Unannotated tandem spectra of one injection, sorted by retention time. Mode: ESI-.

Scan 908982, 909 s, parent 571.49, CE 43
192.99:100, 146.86:87, 378.97:85, 164.84:82, 359.00:82
468.97:79, 166.84:75, 260.98:74, 306.95:69, 108.91:65
165.09:65, 146.99:63, 328.98:61, 296.99:59, 377.00:57
394.98:57, 348.00:56, 318.98:56

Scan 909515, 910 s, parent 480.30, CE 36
255.23:100, 256.23:18, 224.06:7, 402.97:6, 376.98:5
144.87:5, 332.99:5, 276.98:5, 152.99:5, 316.98:4
440.97:4, 358.94:4, 227.00:4, 257.23:4, 178.99:4
390.98:4, 352.97:4, 372.98:4

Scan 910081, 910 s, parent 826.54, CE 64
279.22:100, 255.22:63, 305.24:43, 168.04:41, 303.22:33
281.24:27, 256.23:14, 283.26:12, 224.06:11, 280.23:10
259.23:9, 205.19:9, 152.99:8, 304.23:8, 306.25:8
283.23:7, 281.21:7, 307.25:6

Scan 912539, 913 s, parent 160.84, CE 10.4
160.84:100, 118.99:9, 142.99:8, 136.15:5

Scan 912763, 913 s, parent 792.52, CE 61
279.23:100, 255.23:56, 281.24:43, 280.23:21, 168.04:17
256.23:10, 282.24:4, 224.06:4, 152.99:2

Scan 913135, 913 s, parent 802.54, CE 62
279.23:100, 255.23:96, 281.24:32, 168.04:27, 280.23:24
256.23:16, 282.25:9, 303.23:7, 305.24:7, 224.06:6
581.97:4, 102.95:4, 126.73:4, 450.96:3, 283.26:3
168.00:3, 266.97:3, 199.00:3

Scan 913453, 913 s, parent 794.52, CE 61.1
281.24:100, 255.23:78, 279.23:58, 168.04:24, 280.23:23
256.23:19, 282.24:13, 224.06:8, 283.25:8, 279.18:6
257.23:5, 108.99:3, 568.97:3, 239.51:3, 169.04:3
537.96:3, 261.21:3, 272.98:2

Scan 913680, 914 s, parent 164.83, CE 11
164.83:100, 116.99:27, 122.93:11, 164.92:10, 124.01:9
136.93:6, 129.87:5, 148.89:3, 124.02:3, 164.86:3
135.12:2, 154.20:2, 144.96:1

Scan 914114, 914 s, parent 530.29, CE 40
255.23:100, 256.23:19, 224.06:10, 152.99:5, 257.23:3
278.98:2, 242.08:2, 288.98:2, 168.04:2, 402.97:2

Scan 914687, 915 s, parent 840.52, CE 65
255.22:100, 303.22:45, 168.03:31, 283.25:19, 281.24:19
256.23:16, 224.06:14, 279.22:13, 305.23:9, 329.23:9
224.04:7, 259.23:7, 105.06:7, 282.29:6, 250.99:6
304.24:6, 220.97:6, 327.23:5

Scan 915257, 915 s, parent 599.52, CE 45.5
396.98:100, 221.11:95, 266.98:89, 253.69:87, 278.98:82
410.98:76, 376.96:73, 204.99:69, 370.98:67, 365.02:63
324.98:53, 174.32:52, 422.97:52, 327.98:51, 270.99:49
372.94:49, 413.98:48, 421.95:47

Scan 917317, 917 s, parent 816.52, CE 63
255.22:100, 279.23:95, 168.04:60, 305.24:50, 303.22:44
281.24:26, 283.25:21, 224.06:20, 280.23:14, 256.23:14
304.22:8, 256.20:6, 306.24:5, 160.35:4, 182.46:4
286.23:4, 242.07:4, 424.98:4

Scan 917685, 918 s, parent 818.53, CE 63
279.22:100, 168.04:43, 283.26:35, 281.24:31, 305.24:24
255.22:22, 280.23:15, 303.22:8, 256.23:7, 224.06:7
284.26:6, 307.25:6, 304.23:5, 306.25:4, 282.25:3
152.99:3, 281.21:3, 257.23:2

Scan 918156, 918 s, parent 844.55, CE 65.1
168.04:100, 283.26:50, 303.23:28, 305.24:16, 284.26:9
304.23:7, 281.24:7, 279.22:5, 306.24:4, 124.28:4
224.06:3, 169.04:3, 255.23:3, 231.21:3, 797.64:3
256.23:2, 504.96:2, 226.07:2

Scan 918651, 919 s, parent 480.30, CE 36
255.23:100, 256.23:20, 224.06:11, 290.97:9, 390.97:7
152.99:6, 462.97:6, 265.00:5, 342.98:5, 256.19:5
440.98:5, 206.99:5, 402.97:5, 283.26:5, 334.98:5
296.98:5, 194.05:4, 315.02:4

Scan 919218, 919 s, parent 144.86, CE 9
144.86:100, 100.99:21, 126.98:20, 117.02:16, 102.95:13

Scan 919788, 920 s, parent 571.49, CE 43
330.97:100, 464.97:87, 426.97:84, 287.91:75, 282.98:75
278.98:68, 112.98:63, 185.96:62, 375.96:62, 113.02:61
370.96:61, 352.98:60, 283.00:60, 236.99:59, 154.99:57
152.98:57, 402.97:56, 362.97:53

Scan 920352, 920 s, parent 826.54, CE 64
279.23:100, 255.23:76, 168.04:58, 305.24:43, 303.23:37
281.24:23, 224.06:17, 304.23:15, 283.25:14, 256.23:13
306.24:7, 304.21:6, 152.99:6, 412.96:6, 304.98:6
494.96:5, 280.23:5, 324.98:5

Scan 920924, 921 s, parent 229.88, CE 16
185.87:100, 187.87:88, 186.87:23, 176.89:22, 229.88:22
141.86:21, 211.86:18, 116.99:18, 149.89:18, 143.86:16
182.98:16, 176.88:15, 213.86:13, 210.99:12, 177.90:12
142.87:11, 204.98:10, 140.99:10

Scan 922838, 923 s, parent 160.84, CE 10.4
160.84:100, 161.00:60, 118.99:50, 142.99:40, 118.02:13
103.39:9, 143.02:6

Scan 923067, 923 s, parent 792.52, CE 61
279.23:100, 255.23:58, 281.24:29, 280.23:15, 168.04:12
256.23:9, 224.06:7, 282.24:5, 152.99:3

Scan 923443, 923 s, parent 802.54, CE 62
279.22:100, 255.23:81, 281.24:44, 280.23:26, 256.23:17
168.04:15, 255.19:12, 224.06:10, 282.24:8, 303.22:4
474.97:3, 154.46:3, 322.97:3, 434.98:3, 526.97:3
216.53:3, 445.97:3, 152.99:3

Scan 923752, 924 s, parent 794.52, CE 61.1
281.24:100, 255.23:83, 279.23:76, 168.04:33, 280.23:24
256.23:23, 282.25:19, 224.06:8, 283.25:8, 509.97:3
374.98:3, 152.99:3, 145.52:3, 282.21:3, 257.23:3
205.50:3, 272.97:3, 413.06:3

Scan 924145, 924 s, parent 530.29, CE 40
255.23:100, 256.23:16, 168.04:7, 152.99:6, 224.06:6
225.07:4, 242.07:3, 346.99:3, 364.90:2

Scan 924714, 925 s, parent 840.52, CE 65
255.23:100, 168.04:39, 303.22:28, 283.25:28, 279.23:20
256.23:20, 281.24:18, 224.06:13, 327.22:9, 305.24:9
152.99:9, 257.24:7, 304.20:6, 283.21:6, 244.97:6
121.77:5, 125.25:5, 163.14:5

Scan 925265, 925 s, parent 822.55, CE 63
279.23:100, 168.04:81, 283.26:79, 281.24:50, 280.23:37
255.23:30, 282.24:24, 284.26:14, 303.23:11, 224.06:11
307.25:9, 169.02:8, 193.52:7, 282.21:6, 169.04:5
442.98:5, 303.18:5, 118.99:5

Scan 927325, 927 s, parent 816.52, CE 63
255.23:100, 279.23:77, 303.22:38, 168.04:34, 305.24:34
281.24:18, 256.23:16, 283.26:13, 224.06:11, 280.23:8
304.23:7, 152.99:5, 225.07:5, 306.24:5, 282.25:4
169.03:3, 306.22:3, 259.23:3

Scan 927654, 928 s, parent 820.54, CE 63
279.22:100, 168.04:46, 283.26:42, 281.24:30, 280.23:21
284.26:10, 255.23:9, 224.06:9, 305.24:8, 307.26:5
169.04:5, 307.24:4, 280.20:4, 282.24:4, 152.99:2
160.84:2, 306.24:2, 192.98:2

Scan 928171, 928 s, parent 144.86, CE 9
144.87:100, 102.98:81, 102.03:67, 144.83:65, 105.99:36
100.99:32, 101.94:29, 108.90:17, 106.99:14, 119.01:13
102.24:5

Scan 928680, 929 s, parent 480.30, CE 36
255.23:100, 256.23:25, 224.06:9, 168.03:6, 255.18:6
279.00:5, 296.98:5, 352.98:4, 292.98:4, 144.87:4
301.98:4, 400.96:4, 376.98:4, 402.98:4, 302.97:3
288.96:3, 315.00:3, 264.98:3

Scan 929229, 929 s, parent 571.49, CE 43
147.00:100, 359.98:89, 302.99:76, 402.98:74, 334.96:68
162.83:67, 426.96:67, 376.98:65, 386.98:62, 195.94:62
324.99:60, 402.94:58, 359.95:58, 390.98:58, 138.05:57
248.98:57, 170.98:57, 415.98:56

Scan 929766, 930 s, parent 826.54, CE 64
279.23:100, 255.22:77, 305.24:52, 303.22:44, 168.04:42
304.23:26, 281.24:23, 283.26:15, 280.23:10, 256.22:10
116.99:8, 154.98:6, 160.83:6, 146.86:6, 224.06:6
259.20:5, 454.95:5, 513.97:5

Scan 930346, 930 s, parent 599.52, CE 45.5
396.98:100, 376.98:62, 376.97:57, 102.95:54, 285.98:52
180.97:51, 390.96:47, 290.98:46, 410.98:46, 281.00:44
224.97:42, 162.97:41, 149.08:41, 256.99:40, 308.99:40
392.97:40, 253.00:40, 286.99:40

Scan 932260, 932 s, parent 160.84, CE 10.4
160.83:100, 160.82:64, 118.02:50, 127.87:29, 125.87:25
140.98:24, 129.85:22

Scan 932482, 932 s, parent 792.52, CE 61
279.23:100, 255.22:61, 281.24:30, 280.23:20, 168.04:16
256.23:13, 224.06:5, 282.24:5, 280.18:3, 224.04:3
168.01:3, 152.99:2

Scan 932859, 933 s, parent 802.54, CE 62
279.23:100, 255.23:49, 281.24:48, 280.23:15, 168.04:13
256.23:9, 305.24:7, 282.24:6, 303.22:5, 112.98:4
262.22:4, 282.22:4, 466.32:3, 419.96:3, 380.97:3
152.99:3, 366.97:3, 182.38:2

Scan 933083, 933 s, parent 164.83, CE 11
164.83:100, 144.98:48, 116.99:45, 124.01:36, 164.80:29
122.96:25, 131.86:24, 106.00:16, 108.02:15, 117.10:4

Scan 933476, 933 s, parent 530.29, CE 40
255.23:100, 256.23:21, 224.06:9, 224.05:5, 152.99:5
256.18:3, 412.95:3, 168.04:3, 257.23:3, 168.02:3
473.27:2, 290.98:2, 364.97:2

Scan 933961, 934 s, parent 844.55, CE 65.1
168.04:100, 283.26:42, 303.22:21, 305.24:21, 284.26:8
224.07:5, 306.25:5, 304.23:5, 255.23:5, 279.22:4
307.25:4, 281.24:4, 259.23:3, 266.98:3, 224.04:3
152.99:3, 169.04:2, 146.85:2

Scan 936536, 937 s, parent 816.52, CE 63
255.23:100, 279.23:87, 168.04:51, 305.24:40, 303.22:37
281.24:29, 283.26:18, 256.23:15, 280.23:14, 224.06:14
304.23:6, 107.08:5, 282.24:5, 306.25:4, 170.04:4
205.19:4, 488.97:3, 153.00:3

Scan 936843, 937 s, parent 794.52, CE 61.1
281.24:100, 255.23:93, 279.23:77, 282.24:20, 256.23:17
280.23:15, 168.04:14, 283.26:12, 224.06:7, 281.18:7
168.01:7, 257.23:6, 280.19:6, 256.20:4, 114.33:3
138.00:3, 336.99:3, 390.96:3

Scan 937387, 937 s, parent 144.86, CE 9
144.87:100, 116.90:26, 107.98:21, 144.83:15, 102.99:13
102.05:12, 104.99:9, 119.72:9, 117.03:4

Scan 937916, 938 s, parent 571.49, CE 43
322.96:100, 271.97:92, 280.85:87, 412.97:86, 404.97:74
320.97:72, 352.99:72, 328.97:68, 376.97:66, 355.97:66
345.98:64, 324.98:64, 291.00:64, 366.98:62, 415.98:62
562.90:58, 331.96:57, 130.99:56

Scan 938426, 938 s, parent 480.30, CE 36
255.23:100, 256.23:25, 224.06:16, 290.98:14, 168.04:10
382.98:8, 152.99:7, 402.97:6, 311.97:6, 138.10:5
332.99:5, 268.98:5, 272.99:5, 255.17:5, 392.99:4
326.98:4, 318.97:4, 400.98:4

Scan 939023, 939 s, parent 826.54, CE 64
255.23:100, 279.22:89, 168.04:67, 305.24:52, 303.22:31
256.23:26, 281.24:15, 283.25:12, 224.06:12, 280.22:10
398.98:8, 306.25:8, 192.95:8, 462.97:8, 151.14:7
152.99:7, 231.21:7, 169.04:7

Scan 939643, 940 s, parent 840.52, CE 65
255.23:100, 168.04:43, 303.22:34, 283.24:19, 279.23:16
281.24:16, 283.26:15, 256.23:14, 224.06:13, 305.24:7
283.20:7, 152.98:7, 327.20:7, 256.21:6, 463.98:6
328.98:5, 327.22:5, 205.19:5

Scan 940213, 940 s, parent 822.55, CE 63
168.04:100, 279.22:98, 281.24:62, 283.26:58, 280.23:34
255.23:24, 284.26:22, 224.06:15, 282.24:14, 303.22:12
169.04:9, 307.26:9, 309.27:8, 152.99:6, 586.96:6
111.08:5, 307.24:5, 130.98:5

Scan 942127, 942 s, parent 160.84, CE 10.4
160.84:100, 142.99:14, 118.03:14, 119.01:9, 136.92:8
113.02:6, 117.03:5, 160.87:4, 160.81:3, 156.65:1

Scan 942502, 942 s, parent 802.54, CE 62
279.23:100, 255.22:50, 281.24:46, 280.23:18, 256.23:11
168.04:9, 256.21:8, 224.06:6, 256.19:4, 282.24:3
169.02:3, 350.97:3, 502.99:3, 280.19:3, 303.23:3
243.09:3, 304.97:2, 329.24:2

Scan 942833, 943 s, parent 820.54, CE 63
279.23:100, 283.26:47, 168.04:45, 280.23:24, 281.24:17
255.23:13, 284.26:11, 305.24:9, 307.26:8, 169.04:5
224.07:5, 306.24:4, 307.23:3, 282.24:3, 224.03:2
256.22:2, 162.83:2, 166.99:2

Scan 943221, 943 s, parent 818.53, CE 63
279.23:100, 168.04:36, 283.26:33, 255.23:23, 305.24:22
281.24:14, 280.23:13, 224.06:8, 307.26:6, 303.22:6
282.24:4, 306.24:4, 284.26:3, 256.23:3, 304.23:2
169.04:2

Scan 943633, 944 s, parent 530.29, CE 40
255.23:100, 256.23:14, 224.06:6, 152.99:3, 257.23:2
306.23:2, 392.97:2

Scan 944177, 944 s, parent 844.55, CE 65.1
168.04:100, 283.26:43, 305.24:28, 303.22:17, 284.26:10
281.24:6, 224.06:6, 279.23:6, 169.04:5, 304.22:4
152.99:3, 255.22:3, 256.21:3, 306.24:3, 307.25:2
337.43:2, 282.25:2, 797.63:2

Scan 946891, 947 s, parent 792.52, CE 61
279.22:100, 255.23:69, 281.24:37, 168.04:26, 280.23:21
256.23:9, 224.06:4, 282.24:4, 282.23:4, 280.19:3
232.98:2

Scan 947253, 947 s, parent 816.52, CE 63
279.23:100, 255.22:80, 168.04:53, 305.24:51, 303.22:37
256.23:18, 281.24:15, 283.26:12, 224.06:10, 304.23:8
306.24:7, 280.23:6, 259.24:6, 282.25:5, 231.20:4
305.19:4, 242.08:4, 205.18:4

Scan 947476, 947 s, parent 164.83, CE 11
164.83:100, 116.99:28, 120.93:27, 114.98:21, 117.99:18
124.00:16, 116.98:11, 131.87:9, 164.97:8, 149.89:6

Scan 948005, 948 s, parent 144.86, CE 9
145.02:100, 144.87:87, 102.03:55, 104.99:45, 100.92:29
106.99:26, 145.11:20, 104.94:17, 117.00:10

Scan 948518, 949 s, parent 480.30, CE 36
255.23:100, 256.23:23, 224.06:17, 402.98:7, 242.07:7
157.87:6, 276.99:6, 302.97:6, 166.99:6, 278.98:5
224.03:5, 310.99:5, 144.87:5, 168.04:4, 440.97:4
462.97:4, 283.25:4, 290.98:4

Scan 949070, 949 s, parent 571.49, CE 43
318.96:100, 234.98:91, 426.90:89, 350.98:82, 354.98:79
171.02:76, 162.84:76, 204.98:75, 443.97:72, 292.98:72
388.97:68, 412.98:66, 423.97:64, 382.96:62, 272.98:61
179.82:60, 342.98:60, 371.01:59

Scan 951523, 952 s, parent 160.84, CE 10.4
160.84:100, 118.03:23, 161.00:13, 116.99:12, 160.88:10
161.08:4, 142.99:4, 161.17:2

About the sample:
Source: Homo sapiens
Mass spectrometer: Agilent 6550 QTOF
Material: follicular fluid
Method: RPLC negative mode
This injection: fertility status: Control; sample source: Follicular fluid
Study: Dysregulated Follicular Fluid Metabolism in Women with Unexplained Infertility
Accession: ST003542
